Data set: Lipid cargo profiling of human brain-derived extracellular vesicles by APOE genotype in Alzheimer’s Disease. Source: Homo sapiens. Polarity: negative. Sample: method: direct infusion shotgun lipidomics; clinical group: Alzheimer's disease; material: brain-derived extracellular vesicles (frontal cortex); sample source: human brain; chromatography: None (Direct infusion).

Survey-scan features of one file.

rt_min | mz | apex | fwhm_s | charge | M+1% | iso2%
3.40 | 806.548 | 1.5e5 | 3 | - | - | -
3.40 | 892.646 | 1.5e5 | 2 | - | - | -
3.40 | 776.438 | 1.5e5 | 3 | 2 | 127 | -
3.40 | 754.540 | 1.3e5 | 2 | - | - | -
3.40 | 772.551 | 1.3e5 | 2 | - | - | -
3.40 | 580.326 | 1.3e5 | 2 | - | - | -
3.40 | 933.537 | 1.3e5 | 2 | - | - | -
3.40 | 822.530 | 1.3e5 | 2 | 1 | 71 | -
3.40 | 942.810 | 1.3e5 | 3 | - | - | -
3.40 | 712.487 | 1.2e5 | 3 | - | - | -
3.40 | 724.487 | 1.2e5 | 2 | 2 | 109 | -
3.40 | 874.610 | 1.2e5 | 3 | - | - | -
3.40 | 728.012 | 1.1e5 | 3 | - | - | -
3.40 | 844.535 | 1.1e5 | 3 | - | - | -
3.40 | 835.628 | 1.1e5 | 3 | - | - | -
3.40 | 743.544 | 1.1e5 | 2 | - | - | -
3.40 | 680.512 | 1.1e5 | 4 | - | - | -
3.40 | 636.353 | 1.1e5 | 3 | - | - | -
3.40 | 832.516 | 1.0e5 | 5 | - | - | -
3.40 | 880.499 | 1.0e5 | 3 | - | - | -
3.40 | 873.680 | 1.0e5 | 2 | - | - | -
3.40 | 890.934 | 1.0e5 | 3 | - | - | -
3.40 | 882.515 | 1.0e5 | 3 | - | - | -
3.40 | 859.536 | 1.0e5 | 2 | - | - | -
3.40 | 844.609 | 9.9e4 | 3 | - | - | -
3.40 | 701.533 | 9.8e4 | 3 | - | - | -
3.40 | 924.928 | 9.7e4 | 5 | - | - | -
3.41 | 559.954 | 9.8e5 | 2 | - | - | -
3.41 | 609.951 | 9.7e5 | 2 | - | - | -
3.41 | 642.947 | 9.3e5 | 2 | - | - | -
3.41 | 692.944 | 8.9e5 | 2 | - | - | -
3.41 | 659.948 | 8.3e5 | 3 | - | - | -
3.41 | 592.950 | 8.3e5 | 3 | - | - | -
3.41 | 742.941 | 6.6e5 | 3 | - | - | -
3.41 | 759.942 | 5.7e5 | 2 | 1 | 22 | -
3.41 | 792.938 | 5.6e5 | 3 | - | - | -
3.41 | 626.952 | 5.5e5 | 2 | - | - | -
3.41 | 576.955 | 5.3e5 | 2 | - | - | -
3.41 | 709.945 | 5.2e5 | 3 | - | - | -
3.41 | 775.936 | 4.8e5 | 3 | 1 | 39 | -
3.41 | 825.933 | 4.6e5 | 3 | 1 | 37 | -
3.41 | 892.932 | 4.6e5 | 3 | - | - | -
3.41 | 725.939 | 4.6e5 | 3 | 1 | 44 | -
3.41 | 675.942 | 4.1e5 | 3 | - | - | -
3.41 | 958.923 | 3.9e5 | 2 | 1 | 21 | -
3.41 | 908.926 | 3.9e5 | 3 | 1 | 59 | -
3.41 | 925.928 | 3.8e5 | 3 | 1 | 53 | -
3.41 | 754.943 | 3.7e5 | 3 | 1 | 17 | 26
3.41 | 975.924 | 3.5e5 | 3 | 1 | 27 | -
3.41 | 992.925 | 3.5e5 | 3 | - | - | -
3.41 | 820.934 | 3.5e5 | 3 | - | - | -
3.41 | 875.931 | 3.3e5 | 3 | 1 | 35 | -
3.41 | 858.929 | 3.3e5 | 3 | 1 | 65 | -
3.41 | 676.949 | 3.2e5 | 3 | - | - | -
3.41 | 809.939 | 3.1e5 | 3 | - | - | -
3.41 | 560.455 | 2.9e5 | 2 | - | - | -
3.41 | 942.928 | 2.9e5 | 3 | - | - | -
3.41 | 743.443 | 2.8e5 | 2 | - | - | -
3.41 | 920.927 | 2.7e5 | 3 | - | - | -
3.41 | 625.944 | 2.7e5 | 2 | - | - | -
3.41 | 610.452 | 2.5e5 | 2 | - | - | -
3.41 | 854.936 | 2.5e5 | 3 | - | - | -
3.41 | 643.449 | 2.4e5 | 3 | - | - | -
3.41 | 608.954 | 2.3e5 | 2 | - | - | -
3.41 | 870.949 | 2.2e5 | 4 | - | - | -
3.41 | 580.964 | 2.1e5 | 3 | - | - | -
3.41 | 941.924 | 2.1e5 | 3 | - | - | -
3.41 | 758.937 | 2.1e5 | 2 | - | - | -
3.41 | 658.952 | 2.1e5 | 2 | - | - | -
3.41 | 868.953 | 2.1e5 | 2 | - | - | -
3.41 | 575.958 | 2.0e5 | 3 | - | - | -
3.41 | 954.929 | 2.0e5 | 3 | - | - | -
3.41 | 808.933 | 2.0e5 | 3 | - | - | -
3.41 | 660.450 | 1.9e5 | 4 | - | - | -
3.41 | 793.440 | 1.9e5 | 2 | - | - | -
3.41 | 690.946 | 1.9e5 | 3 | - | - | -
3.41 | 558.956 | 1.9e5 | 3 | - | - | -
3.41 | 584.952 | 1.9e5 | 3 | - | - | -
3.41 | 791.940 | 1.8e5 | 3 | - | - | -
3.41 | 704.946 | 1.8e5 | 3 | - | - | -
3.41 | 590.952 | 1.8e5 | 3 | - | - | -
3.41 | 841.937 | 1.8e5 | 2 | - | - | -
3.41 | 593.452 | 1.8e5 | 3 | - | - | -
3.41 | 741.944 | 1.8e5 | 3 | - | - | -
3.41 | 876.432 | 1.7e5 | 2 | 2 | 67 | -
3.41 | 726.441 | 1.7e5 | 2 | 2 | 117 | -
3.41 | 670.944 | 1.7e5 | 3 | - | - | -
3.41 | 986.917 | 1.7e5 | 3 | - | - | -
3.41 | 691.947 | 1.7e5 | 3 | - | - | -
3.41 | 976.426 | 1.6e5 | 4 | 2 | 60 | -
3.41 | 624.955 | 1.6e5 | 12 | 1 | 59 | -
3.41 | 591.952 | 1.6e5 | 3 | - | - | -
3.41 | 617.948 | 1.6e5 | 3 | - | - | -
3.41 | 567.951 | 1.6e5 | 3 | - | - | -
3.41 | 688.951 | 1.5e5 | 3 | - | - | -
3.41 | 926.429 | 1.5e5 | 3 | 2 | 135 | -
3.41 | 641.949 | 1.5e5 | 4 | - | - | -
3.41 | 770.938 | 1.5e5 | 3 | - | - | -
3.41 | 843.436 | 1.5e5 | 3 | - | - | -
3.41 | 968.946 | 1.5e5 | 3 | - | - | -
3.41 | 886.925 | 1.4e5 | 2 | - | - | -
3.41 | 588.957 | 1.4e5 | 3 | - | - | -
3.41 | 620.947 | 1.4e5 | 4 | - | - | -
3.41 | 768.958 | 1.4e5 | 4 | - | - | -
3.41 | 891.928 | 1.4e5 | 3 | - | - | -
3.41 | 934.945 | 1.4e5 | 3 | - | - | -
3.41 | 826.435 | 1.4e5 | 3 | 2 | 126 | -
3.41 | 909.428 | 1.3e5 | 3 | 2 | 171 | -
3.41 | 778.904 | 1.3e5 | 4 | - | - | -
3.41 | 790.940 | 1.3e5 | 3 | - | - | -
3.41 | 824.937 | 1.3e5 | 3 | - | - | -
3.41 | 717.942 | 1.3e5 | 3 | - | - | -
3.41 | 760.444 | 1.2e5 | 3 | 2 | 103 | -
3.41 | 960.937 | 1.2e5 | 3 | - | - | -
3.41 | 774.939 | 1.2e5 | 3 | - | - | -
3.41 | 604.952 | 1.2e5 | 5 | - | - | -
3.41 | 680.958 | 1.2e5 | 3 | - | - | -
3.41 | 767.939 | 1.2e5 | 3 | - | - | -
3.41 | 750.938 | 1.2e5 | 4 | - | - | -
3.41 | 708.948 | 1.1e5 | 5 | - | - | -
3.41 | 577.456 | 1.1e5 | 3 | - | - | -
3.41 | 959.425 | 1.1e5 | 3 | 2 | 78 | -
3.41 | 859.431 | 1.1e5 | 3 | - | - | -
3.41 | 956.925 | 1.0e5 | 4 | 1 | 77 | -
3.41 | 724.947 | 1.0e5 | 3 | - | - | -
3.41 | 804.940 | 1.0e5 | 5 | - | - | -
3.41 | 686.271 | 1.0e5 | 4 | - | - | -
3.41 | 817.936 | 9.7e4 | 4 | - | - | -
3.41 | 992.421 | 9.6e4 | 4 | 1 | 92 | -
3.41 | 874.932 | 9.5e4 | 3 | - | - | -
3.41 | 856.932 | 9.4e4 | 3 | - | - | -
3.47 | 909.551 | 3.6e5 | 2 | - | - | -
3.47 | 918.836 | 3.1e5 | 7 | - | - | -
3.47 | 876.626 | 3.0e5 | 2 | - | - | -
3.47 | 992.926 | 2.7e5 | 2 | - | - | -
3.47 | 625.945 | 2.5e5 | 2 | - | - | -
3.47 | 761.518 | 2.4e5 | 2 | - | - | -
3.47 | 725.495 | 2.2e5 | 2 | 2 | 96 | -
3.47 | 847.554 | 2.0e5 | 2 | - | - | -
3.47 | 791.558 | 1.9e5 | 2 | - | - | -
3.47 | 859.936 | 1.8e5 | 3 | - | - | -
3.47 | 786.568 | 1.8e5 | 2 | - | - | -
3.47 | 809.553 | 1.7e5 | 2 | - | - | -
3.47 | 991.921 | 1.7e5 | 2 | - | - | -
3.47 | 834.566 | 1.7e5 | 2 | - | - | -
3.47 | 809.518 | 1.7e5 | 3 | - | - | -
3.47 | 691.947 | 1.6e5 | 2 | - | - | -
3.47 | 862.555 | 1.6e5 | 2 | - | - | -
3.47 | 724.488 | 1.6e5 | 2 | - | - | -
3.47 | 712.488 | 1.5e5 | 2 | 2 | 89 | -
3.47 | 862.637 | 1.5e5 | 3 | - | - | -
3.47 | 575.948 | 1.5e5 | 3 | - | - | -
3.47 | 713.997 | 1.5e5 | 2 | - | - | -
3.47 | 775.534 | 1.5e5 | 2 | - | - | -
3.47 | 759.519 | 1.4e5 | 3 | - | - | -
3.47 | 806.533 | 1.4e5 | 2 | - | - | -
3.47 | 892.535 | 1.4e5 | 2 | - | - | -
3.47 | 710.447 | 1.3e5 | 3 | - | - | -
3.47 | 619.417 | 1.3e5 | 5 | - | - | -
3.47 | 680.958 | 1.3e5 | 3 | - | - | -
3.47 | 843.436 | 1.3e5 | 3 | - | - | -
3.47 | 674.486 | 1.2e5 | 3 | - | - | -
3.47 | 767.543 | 1.2e5 | 3 | - | - | -
3.47 | 877.675 | 1.2e5 | 2 | - | - | -
3.47 | 893.433 | 1.2e5 | 3 | - | - | -
3.47 | 636.353 | 1.1e5 | 2 | - | - | -
3.47 | 743.544 | 1.1e5 | 2 | - | - | -
3.47 | 700.502 | 1.1e5 | 6 | - | - | -
3.47 | 717.942 | 1.0e5 | 2 | - | - | -
3.47 | 914.586 | 1.0e5 | 3 | - | - | -
3.47 | 728.562 | 9.5e4 | 3 | - | - | -
3.47 | 769.504 | 9.4e4 | 3 | - | - | -
3.64 | 931.521 | 1.7e5 | 6 | - | - | -
3.64 | 636.353 | 1.2e5 | 3 | - | - | -
3.64 | 724.990 | 1.1e5 | 4 | - | - | -
3.64 | 859.536 | 9.8e4 | 4 | - | - | -
3.65 | 788.546 | 9.1e6 | 6 | 1 | 45 | 2
3.65 | 885.551 | 3.7e6 | 6 | 1 | 52 | -
3.65 | 834.530 | 3.6e6 | 6 | 1 | 74 | 24
3.65 | 786.531 | 2.2e6 | 5 | 1 | 45 | -
3.65 | 838.562 | 7.2e5 | 6 | 1 | 51 | -
3.65 | 810.530 | 6.1e5 | 6 | 1 | 48 | -
3.65 | 816.578 | 5.7e5 | 5 | 1 | 52 | 12
3.65 | 814.562 | 5.6e5 | 6 | 1 | 58 | -
3.65 | 857.520 | 5.2e5 | 6 | - | - | -
3.65 | 760.514 | 5.1e5 | 5 | 1 | 43 | -
3.65 | 932.652 | 5.0e5 | 6 | 1 | 49 | -
3.65 | 773.535 | 4.4e5 | 6 | 1 | 51 | -
3.65 | 784.551 | 4.1e5 | 6 | - | - | -
3.65 | 812.547 | 3.7e5 | 5 | 1 | 45 | -
3.65 | 824.547 | 3.2e5 | 6 | - | - | -
3.65 | 702.517 | 3.0e5 | 5 | 1 | 27 | -
3.65 | 832.551 | 2.6e5 | 6 | - | - | -
3.65 | 909.551 | 2.5e5 | 6 | 1 | 49 | -
3.65 | 849.549 | 2.5e5 | 6 | - | - | -
3.65 | 673.482 | 2.4e5 | 5 | 1 | 35 | -
3.65 | 640.348 | 2.2e5 | 4 | - | - | -
3.65 | 747.499 | 1.8e5 | 6 | 1 | 59 | -
3.65 | 866.593 | 1.7e5 | 5 | - | - | -
3.65 | 725.495 | 1.7e5 | 3 | 2 | 88 | -
3.65 | 836.580 | 1.7e5 | 5 | - | - | -
3.65 | 905.660 | 1.7e5 | 6 | - | - | -
3.65 | 852.577 | 1.6e5 | 6 | - | - | -
3.65 | 884.540 | 1.6e5 | 6 | - | - | -
3.65 | 842.593 | 1.5e5 | 5 | - | - | -
3.65 | 754.540 | 1.5e5 | 5 | 1 | 37 | -
3.65 | 841.581 | 1.5e5 | 4 | - | - | -
3.65 | 713.495 | 1.5e5 | 5 | 2 | 75 | -
3.65 | 809.518 | 1.5e5 | 6 | - | - | -
3.65 | 791.559 | 1.4e5 | 4 | - | - | -
3.65 | 862.555 | 1.4e5 | 6 | - | - | -
3.65 | 818.533 | 1.4e5 | 5 | - | - | -
3.65 | 693.472 | 1.4e5 | 6 | - | - | -
3.65 | 809.553 | 1.3e5 | 6 | 1 | 80 | -
3.65 | 880.499 | 1.3e5 | 4 | - | - | -
3.65 | 806.534 | 1.3e5 | 5 | - | - | -
3.65 | 582.284 | 1.2e5 | 6 | - | - | -
3.65 | 892.535 | 1.2e5 | 6 | 1 | 89 | -
3.65 | 803.565 | 1.1e5 | 6 | - | - | -
3.65 | 759.539 | 1.1e5 | 6 | - | - | -
3.65 | 913.583 | 1.1e5 | 6 | - | - | -
3.65 | 767.544 | 9.6e4 | 17 | - | - | -
3.65 | 886.609 | 2.5e5 | 6 | - | - | -
3.65 | 876.671 | 1.7e5 | 6 | - | - | -
3.65 | 716.525 | 1.7e5 | 6 | - | - | -
3.65 | 791.543 | 1.3e5 | 9 | - | - | -
3.65 | 822.529 | 1.1e5 | 5 | - | - | -
3.66 | 796.544 | 1.0e6 | 6 | 1 | 47 | -
3.66 | 902.641 | 9.3e5 | 6 | - | - | -
3.66 | 890.639 | 6.8e5 | 6 | 1 | 53 | 15
3.66 | 893.623 | 3.1e5 | 6 | - | - | -
3.66 | 793.601 | 2.5e5 | 6 | 1 | 37 | -
3.66 | 878.605 | 2.5e5 | 6 | - | - | -
3.66 | 700.530 | 2.3e5 | 6 | 1 | 37 | -
3.66 | 824.575 | 1.6e5 | 6 | - | - | -
3.66 | 744.557 | 1.6e5 | 6 | - | - | -
3.66 | 680.576 | 1.4e5 | 6 | - | - | -
3.66 | 862.610 | 1.2e5 | 6 | - | - | -
3.66 | 728.562 | 1.1e5 | 5 | 1 | 53 | -
3.66 | 776.559 | 9.8e4 | 6 | - | - | -
3.67 | 769.536 | 7.1e5 | 6 | - | - | -
3.67 | 822.580 | 6.6e5 | 6 | - | - | -
3.67 | 862.656 | 5.6e5 | 6 | - | - | -
3.67 | 820.565 | 3.5e5 | 6 | 1 | 44 | -
3.67 | 849.644 | 2.7e5 | 6 | - | - | -
3.67 | 742.541 | 2.4e5 | 6 | 1 | 39 | -
3.67 | 921.655 | 2.1e5 | 6 | - | - | -
3.67 | 888.670 | 2.0e5 | 6 | - | - | -
3.67 | 573.485 | 1.8e5 | 5 | - | - | -
3.67 | 727.549 | 1.8e5 | 6 | - | - | -
3.67 | 941.807 | 1.7e5 | 6 | 1 | 72 | -
3.67 | 864.652 | 1.7e5 | 6 | - | - | -
3.67 | 696.608 | 1.6e5 | 6 | - | - | -
3.67 | 774.545 | 1.6e5 | 6 | - | - | -
3.67 | 778.578 | 1.6e5 | 6 | - | - | -
3.67 | 834.624 | 1.6e5 | 6 | - | - | -
3.67 | 862.637 | 1.6e5 | 9 | - | - | -
3.67 | 872.676 | 1.5e5 | 6 | - | - | -
3.67 | 740.502 | 1.4e5 | 6 | - | - | -
3.67 | 900.625 | 1.3e5 | 6 | - | - | -
3.67 | 793.537 | 1.3e5 | 11 | - | - | -
3.67 | 874.610 | 1.1e5 | 6 | - | - | -
3.67 | 710.623 | 1.0e5 | 6 | - | - | -
3.68 | 685.592 | 1.6e5 | 16 | - | - | -
3.68 | 751.549 | 1.6e5 | 6 | 1 | 39 | -
3.73 | 845.649 | 3.3e5 | 17 | - | - | -
3.73 | 766.540 | 2.3e5 | 3 | - | - | -
3.73 | 858.661 | 2.0e5 | 10 | - | - | -
3.73 | 876.626 | 2.0e5 | 5 | - | - | -
3.73 | 806.547 | 1.3e5 | 3 | - | - | -
3.73 | 865.656 | 1.3e5 | 11 | - | - | -
3.73 | 835.628 | 1.1e5 | 10 | - | - | -
3.73 | 889.673 | 1.0e5 | 4 | - | - | -
3.73 | 768.516 | 9.8e4 | 3 | - | - | -
3.74 | 748.502 | 9.7e4 | 2 | - | - | -
3.81 | 724.487 | 1.4e5 | 4 | 2 | 79 | -
3.81 | 712.487 | 1.2e5 | 5 | 2 | 90 | -
3.82 | 790.554 | 1.0e6 | 7 | 1 | 17 | -
3.82 | 559.954 | 3.6e5 | 4 | - | - | -
3.82 | 609.951 | 3.5e5 | 3 | - | - | -
3.82 | 576.955 | 2.3e5 | 3 | - | - | -
3.82 | 775.936 | 2.3e5 | 3 | 2 | 50 | -
3.82 | 840.578 | 2.2e5 | 8 | - | - | -
3.82 | 726.503 | 1.9e5 | 4 | 2 | 75 | -
3.82 | 970.942 | 1.9e5 | 10 | - | - | -
3.82 | 725.495 | 1.6e5 | 3 | 2 | 86 | -
3.82 | 809.939 | 1.2e5 | 3 | - | - | -
3.82 | 619.417 | 1.1e5 | 4 | 2 | 60 | -
3.82 | 564.331 | 1.1e5 | 7 | - | - | -
3.82 | 599.321 | 1.0e5 | 6 | - | - | -
3.83 | 888.625 | 2.6e6 | 8 | 1 | 51 | -
3.83 | 565.440 | 2.6e6 | 7 | 1 | 36 | 32
3.83 | 682.592 | 1.2e6 | 10 | - | - | -
3.83 | 701.514 | 6.0e5 | 7 | - | - | -
3.83 | 903.644 | 5.4e5 | 8 | 1 | 53 | -
3.83 | 820.855 | 4.9e5 | 10 | - | - | -
3.83 | 597.430 | 4.6e5 | 10 | 1 | 37 | 32
3.83 | 592.950 | 4.5e5 | 3 | - | - | -
3.83 | 786.853 | 4.5e5 | 10 | 1 | 15 | -
3.83 | 848.545 | 4.3e5 | 6 | - | - | -
3.83 | 920.652 | 4.0e5 | 7 | - | - | -
3.83 | 692.944 | 4.0e5 | 3 | - | - | -
3.83 | 642.947 | 3.6e5 | 4 | - | - | -
3.83 | 848.639 | 3.3e5 | 6 | - | - | -
3.83 | 671.269 | 3.3e5 | 10 | - | - | -
3.83 | 883.536 | 3.2e5 | 8 | - | - | -
3.83 | 800.546 | 3.1e5 | 7 | - | - | -
3.83 | 808.551 | 3.1e5 | 7 | - | - | -
3.83 | 775.550 | 2.8e5 | 7 | - | - | -
3.83 | 802.562 | 2.7e5 | 6 | - | - | -
3.83 | 936.940 | 2.5e5 | 6 | - | - | -
3.83 | 925.928 | 2.4e5 | 3 | - | - | -
3.83 | 699.498 | 2.1e5 | 6 | 1 | 37 | -
3.83 | 679.508 | 2.0e5 | 7 | - | - | -
3.83 | 725.939 | 2.0e5 | 4 | 1 | 68 | -
3.83 | 625.945 | 2.0e5 | 2 | - | - | -
3.83 | 908.643 | 2.0e5 | 7 | - | - | -
3.83 | 958.923 | 1.9e5 | 3 | - | - | -
3.83 | 640.348 | 1.9e5 | 7 | - | - | -
3.83 | 626.952 | 1.8e5 | 3 | - | - | -
3.83 | 675.942 | 1.8e5 | 3 | - | - | -
3.83 | 802.524 | 1.7e5 | 5 | - | - | -
3.83 | 868.953 | 1.7e5 | 3 | - | - | -
3.83 | 825.549 | 1.6e5 | 6 | - | - | -
3.83 | 908.927 | 1.6e5 | 3 | 1 | 44 | -
3.83 | 968.946 | 1.5e5 | 3 | - | - | -
3.83 | 771.519 | 1.5e5 | 7 | - | - | -
3.83 | 759.519 | 1.5e5 | 5 | - | - | -
3.83 | 934.945 | 1.4e5 | 3 | - | - | -
3.83 | 847.554 | 1.4e5 | 4 | - | - | -
3.83 | 601.499 | 1.4e5 | 10 | - | - | -
3.83 | 581.435 | 1.4e5 | 10 | - | - | -
3.83 | 887.612 | 1.3e5 | 8 | - | - | -
3.83 | 659.551 | 1.3e5 | 10 | - | - | -
3.83 | 860.944 | 1.3e5 | 7 | - | - | -
3.83 | 818.533 | 1.3e5 | 5 | 1 | 53 | -
3.83 | 836.946 | 1.2e5 | 11 | - | - | -
3.83 | 833.554 | 1.2e5 | 8 | - | - | -
3.83 | 793.439 | 1.2e5 | 3 | - | - | -
3.83 | 575.948 | 1.2e5 | 5 | - | - | -
3.83 | 654.561 | 1.2e5 | 5 | - | - | -
3.83 | 867.597 | 1.2e5 | 6 | 1 | 48 | -
3.83 | 850.561 | 1.2e5 | 3 | - | - | -
3.83 | 580.326 | 1.1e5 | 7 | - | - | -
3.83 | 991.919 | 1.1e5 | 3 | - | - | -
3.83 | 820.514 | 1.1e5 | 6 | 1 | 68 | -
3.83 | 691.947 | 1.1e5 | 3 | - | - | -
3.83 | 954.929 | 1.1e5 | 5 | - | - | -
3.83 | 608.954 | 1.0e5 | 4 | - | - | -
3.83 | 690.946 | 9.8e4 | 5 | - | - | -
3.84 | 629.548 | 3.6e5 | 17 | - | - | -
3.84 | 777.567 | 2.3e5 | 8 | - | - | -
3.84 | 833.520 | 1.5e5 | 8 | - | - | -
3.84 | 745.504 | 1.3e5 | 6 | - | - | -
3.86 | 797.567 | 1.2e5 | 7 | - | - | -
3.93 | 832.515 | 1.3e5 | 2 | - | - | -
